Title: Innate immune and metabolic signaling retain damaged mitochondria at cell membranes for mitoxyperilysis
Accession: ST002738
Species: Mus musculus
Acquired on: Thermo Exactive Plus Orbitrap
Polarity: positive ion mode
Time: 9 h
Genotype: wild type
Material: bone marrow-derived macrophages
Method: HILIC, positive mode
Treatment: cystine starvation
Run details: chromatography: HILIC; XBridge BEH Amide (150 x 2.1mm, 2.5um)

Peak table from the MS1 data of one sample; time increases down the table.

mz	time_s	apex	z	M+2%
233.149	507	6.5e5	-	-
372.292	507	4.3e5	1	-
407.235	507	3.3e5	-	-
145.108	507	3.3e5	-	-
428.355	507	2.5e5	-	-
393.220	509	2.7e5	-	-
344.261	512	2.4e5	-	-
344.227	514	7.0e5	1	-
203.139	514	4.7e5	-	-
302.214	514	2.7e5	-	-
330.245	514	2.5e5	-	-
316.229	514	2.4e5	-	-
226.180	517	2.8e5	-	-
367.132	519	2.5e5	-	-
415.210	521	2.0e6	-	-
460.268	521	1.6e6	1	-
488.300	521	1.4e6	1	-
309.111	521	9.7e5	-	-
432.237	521	7.5e5	-	-
316.211	521	5.1e5	-	-
297.132	521	2.7e5	-	-
321.089	521	2.3e5	-	-
388.253	524	4.2e5	-	-
89.071	524	2.8e5	-	-
314.091	526	8.0e5	1	-
288.198	526	5.7e5	1	-
360.237	526	4.3e5	-	-
706.536	529	1.4e6	1	13
732.551	529	8.7e5	1	-
704.520	529	6.8e5	1	-
274.183	529	5.7e5	-	-
521.334	529	5.2e5	1	27
299.092	529	3.2e5	-	-
434.779	529	2.5e5	2	-
260.167	531	2.4e6	1	5
415.210	531	2.0e6	1	-
460.268	531	1.8e6	1	-
432.237	531	8.6e5	-	-
195.122	531	8.6e5	1	-
116.082	531	8.0e5	-	-
473.264	531	5.2e5	-	-
243.182	531	3.0e5	-	-
485.358	531	3.0e5	1	-
717.058	531	2.6e5	-	-
432.279	531	2.5e5	-	-
734.568	531	2.4e5	1	-
177.043	533	8.4e5	-	-
336.052	533	8.4e5	-	-
152.057	533	7.5e5	-	-
713.064	533	6.2e5	-	-
715.061	533	5.1e5	-	-
285.046	533	5.0e5	-	-
239.105	533	4.3e5	-	-
217.104	533	3.7e5	-	-
611.182	533	3.1e5	1	24
261.130	533	2.9e5	-	-
709.070	533	2.8e5	-	-
393.049	533	2.4e5	-	-
246.152	536	2.4e6	1	5
239.148	536	9.1e5	1	-
810.679	538	2.2e5	-	-
344.206	541	2.5e6	1	-
135.080	541	1.9e6	1	-
299.148	541	1.8e6	1	-
165.076	541	1.3e6	-	-
120.065	541	1.0e6	-	-
408.212	541	8.7e5	1	-
678.504	541	8.2e5	1	-
194.081	541	7.1e5	-	-
453.270	541	5.3e5	-	-
151.096	541	4.6e5	-	-
250.093	541	4.6e5	-	-
120.081	541	4.0e5	-	-
283.174	541	3.2e5	-	-
129.054	541	3.1e5	-	-
784.663	541	3.0e5	1	-
284.206	541	2.3e5	-	-
328.232	541	2.2e5	-	-
300.201	543	3.0e5	-	-
700.569	546	2.2e6	1	12
682.558	546	5.5e5	1	-
104.024	546	3.3e5	-	-
232.136	546	3.3e5	-	-
490.243	548	2.4e5	-	-
238.089	550	5.8e5	-	-
323.105	555	4.7e5	-	-
91.054	555	2.2e5	-	-
338.049	558	1.7e6	-	-
340.046	558	1.5e6	-	-
114.037	558	1.0e6	-	-
179.040	558	1.0e6	-	-
311.105	558	7.8e5	-	-
342.043	558	6.3e5	-	-
711.067	558	5.1e5	-	-
183.162	558	4.5e5	-	-
283.049	558	3.5e5	-	-
287.043	558	3.4e5	-	-
181.037	558	2.7e5	-	-
159.113	558	2.7e5	-	-
142.032	558	2.6e5	-	-
